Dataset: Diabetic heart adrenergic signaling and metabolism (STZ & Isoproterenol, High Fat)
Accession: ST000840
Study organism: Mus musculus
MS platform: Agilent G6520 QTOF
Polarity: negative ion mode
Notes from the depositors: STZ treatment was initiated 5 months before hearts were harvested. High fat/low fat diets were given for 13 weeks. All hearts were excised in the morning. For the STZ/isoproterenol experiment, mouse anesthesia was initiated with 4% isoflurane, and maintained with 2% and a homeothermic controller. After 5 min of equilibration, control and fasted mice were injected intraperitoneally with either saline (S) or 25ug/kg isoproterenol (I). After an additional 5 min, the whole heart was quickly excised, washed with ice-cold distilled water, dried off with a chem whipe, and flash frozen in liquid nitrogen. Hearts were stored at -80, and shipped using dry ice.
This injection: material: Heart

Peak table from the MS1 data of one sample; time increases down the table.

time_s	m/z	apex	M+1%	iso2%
1438	134.883	8.1e2	-	-
1439	283.248	6.6e2	-	-
1440	211.917	7.4e2	-	-
1441	332.898	1.1e3	-	-
1441	462.241	6.4e2	-	-
1443	215.901	6.9e2	-	-
1444	275.203	1.1e3	-	-
1444	290.885	9.8e2	-	-
1444	463.249	9.1e2	-	-
1444	176.969	8.2e2	-	-
1447	235.910	8.7e2	-	-
1447	275.095	7.9e2	-	-
1447	120.027	7.7e2	-	-
1449	276.916	1.1e3	-	-
1450	216.903	8.4e2	-	-
1450	408.260	7.2e2	-	-
1450	476.814	6.5e2	-	-
1451	356.975	9.4e2	-	-
1452	423.254	8.2e2	-	-
1452	313.888	7.9e2	-	-
1452	1004.970	6.6e2	-	-
1454	176.917	1.3e3	-	-
1454	316.866	1.2e3	-	-
1455	254.944	1.2e3	-	-
1455	273.867	8.0e2	-	-
1455	477.245	7.6e2	-	-
1455	416.247	6.9e2	-	-
1456	247.031	1.2e3	-	-
1456	1009.964	6.9e2	-	-
1459	435.257	7.3e2	-	-
1460	325.000	6.6e2	-	-
1461	447.251	8.2e2	-	-
1462	475.819	7.8e2	-	-
1463	358.864	1.1e3	-	-
1463	489.254	1.1e3	-	-
1464	253.004	8.9e2	-	-
1465	275.206	9.8e2	-	-
1465	216.902	6.6e2	-	-
1467	141.006	6.9e2	-	-
1469	1039.994	9.3e2	-	-
1469	514.923	6.6e2	-	-
1470	177.029	8.7e2	-	-
1470	176.968	8.5e2	-	-
1471	434.271	7.4e2	-	-
1474	447.248	8.5e2	-	-
1475	276.917	1.0e3	-	-
1475	1159.945	6.5e2	-	-
1476	379.889	6.8e2	-	-
1477	211.918	6.5e2	-	-
1478	289.895	1.1e3	-	-
1480	216.904	1.2e3	-	-
1480	449.270	9.8e2	-	-
1480	984.956	6.7e2	-	-
1482	176.914	1.1e3	-	-
1483	380.878	1.0e3	-	-
1483	116.919	1.0e3	-	-
1483	938.954	9.1e2	-	-
1483	332.898	7.5e2	-	-
1485	254.947	8.6e2	-	-
1485	152.928	8.3e2	-	-
1485	176.965	6.9e2	-	-
1486	473.256	6.4e2	-	-
1487	476.817	7.7e2	-	-
1489	325.003	8.2e2	-	-
1489	514.921	6.8e2	-	-
1491	358.861	1.2e3	-	-
1491	249.021	7.4e2	-	-
1492	197.945	9.5e2	-	-
1492	188.927	8.0e2	-	-
1492	235.908	7.2e2	-	-
1493	414.850	7.7e2	-	-
1493	209.052	6.6e2	-	-
1494	289.893	1.0e3	-	-
1494	379.894	7.4e2	-	-
1495	439.853	1.1e3	-	-
1496	324.999	7.3e2	-	-
1497	447.255	8.3e2	-	-
1497	283.248	6.5e2	-	-
1498	463.250	8.2e2	-	-
1498	177.026	8.0e2	-	-
1498	176.966	6.7e2	-	-
1499	173.064	9.4e2	-	-
1500	500.815	9.2e2	-	-
1501	268.885	1.1e3	-	-
1501	254.943	9.5e2	-	-
1503	273.867	7.6e2	-	-
1505	463.245	9.1e2	-	-
1506	280.890	7.1e2	-	-
1506	325.004	6.5e2	-	-
1507	195.021	6.7e2	-	-
1508	176.969	9.7e2	-	-
1508	174.046	9.7e2	-	-
1509	365.871	9.0e2	-	-
1509	966.962	6.8e2	-	-
1510	475.820	9.3e2	-	-
1510	1039.992	7.6e2	-	-
1510	235.910	6.8e2	-	-
1511	276.917	1.2e3	-	-
1512	177.029	8.0e2	-	-
1512	430.813	6.8e2	-	-
